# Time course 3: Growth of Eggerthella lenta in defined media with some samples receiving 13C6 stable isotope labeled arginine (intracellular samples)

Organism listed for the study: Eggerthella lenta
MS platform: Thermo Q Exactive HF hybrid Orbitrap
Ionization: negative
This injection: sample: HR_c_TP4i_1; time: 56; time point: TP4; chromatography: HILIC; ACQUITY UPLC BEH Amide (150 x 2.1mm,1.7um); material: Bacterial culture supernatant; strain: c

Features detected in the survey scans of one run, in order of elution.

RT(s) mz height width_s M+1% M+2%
64 298.9431 6.9e4 5 - -
64 241.1448 5.4e4 3 - -
64 255.1603 4.4e4 3 - -
64 146.9426 3.4e4 5 - -
64 212.0851 3.0e4 4 - -
64 124.8912 2.7e4 3 - -
64 165.0225 2.7e4 4 - -
64 326.0367 2.3e4 3 - -
64 350.8685 2.2e4 3 - -
64 333.9995 1.7e4 3 - -
64 162.0560 1.5e4 3 - -
64 203.1038 1.5e4 3 - -
65 169.0507 8.2e4 3 - -
65 170.8841 6.3e4 4 - -
65 212.0634 4.3e4 5 - -
65 61.9799 3.9e4 4 - -
65 91.0205 3.7e4 5 - -
65 166.8918 1.4e4 3 - -
66 313.2387 5.6e4 4 - -
66 227.1291 4.8e4 3 - -
66 141.0306 3.8e4 21 - -
66 122.0329 3.8e4 3 - -
66 114.0196 3.4e4 7 - -
66 99.0453 3.3e4 4 - -
66 257.2125 3.2e4 3 - -
66 95.0252 2.9e4 5 - -
66 155.0463 2.8e4 4 - -
66 112.0405 2.7e4 6 - -
66 185.0932 2.0e4 4 - -
66 115.0149 1.4e4 3 - -
67 423.1644 1.3e5 3 - -
67 407.1693 1.2e5 3 - -
67 103.0401 5.5e4 10 - -
67 285.2073 4.5e4 2 - -
67 100.0041 2.5e4 6 - -
67 127.0149 2.3e4 4 - -
67 235.8886 2.0e5 2 - -
67 96.9697 1.6e5 3 - -
67 87.0088 1.5e5 11 - -
67 288.9004 1.4e5 4 - -
67 297.1532 1.1e5 3 - -
67 186.0020 7.9e4 6 - -
67 353.2007 7.0e4 3 - -
67 279.1637 2.2e4 6 - -
68 401.8858 2.0e5 2 - -
68 241.9137 2.0e5 4 - -
68 130.0510 1.9e5 11 - -
68 102.0197 1.7e5 7 - -
68 210.0595 1.5e5 7 - -
68 228.1606 1.5e5 3 - -
68 112.6480 1.5e5 4 - -
68 192.0667 1.1e5 8 - -
68 397.8893 1.0e5 2 - -
68 115.0401 9.1e4 7 - -
68 261.8647 9.1e4 2 - -
68 403.8838 8.7e4 2 - -
68 213.9640 8.5e4 2 - -
68 212.8645 8.0e4 4 - -
68 328.9041 7.2e4 2 - -
68 148.9390 6.5e4 10 - -
68 297.9249 6.1e4 4 - -
68 102.9336 5.7e4 9 - -
68 119.0542 5.2e4 6 - -
68 104.9289 4.6e4 6 - -
68 154.9739 4.4e4 3 - -
68 100.9611 4.0e4 5 - -
68 93.0080 4.0e4 60 - -
68 218.8173 3.7e4 3 - -
68 133.0668 3.6e4 7 - -
68 285.8532 3.4e4 3 - -
68 96.0092 3.2e4 15 - -
68 403.9278 2.8e4 3 - -
68 156.0125 1.9e5 7 - -
68 326.9035 1.4e5 5 - -
68 392.8958 1.2e5 4 - -
68 293.0047 1.2e5 3 - -
68 212.9109 1.1e5 5 - -
68 411.8550 1.1e5 4 - -
68 351.8435 1.1e5 2 - -
68 275.8243 8.3e4 2 - -
68 273.8273 7.7e4 4 - -
68 156.0667 7.4e4 9 - -
68 225.0172 7.4e4 4 - -
68 283.8562 6.3e4 2 - -
68 231.8850 6.3e4 4 - -
68 222.8300 5.8e4 4 - -
68 260.9165 5.5e4 5 - -
68 123.0088 5.4e4 19 - -
68 224.8272 5.1e4 7 - -
68 187.0976 5.0e4 7 - -
68 277.9066 4.5e4 5 - -
68 172.0980 4.3e4 10 - -
68 184.0074 4.3e4 4 - -
68 208.0437 4.0e4 7 - -
68 73.0296 3.3e4 5 - -
68 156.0303 2.6e4 4 - -
68 122.0247 2.5e4 8 - -
68 165.0557 2.5e4 11 - -
69 130.9442 1.9e5 5 - -
69 98.0248 1.7e5 8 - -
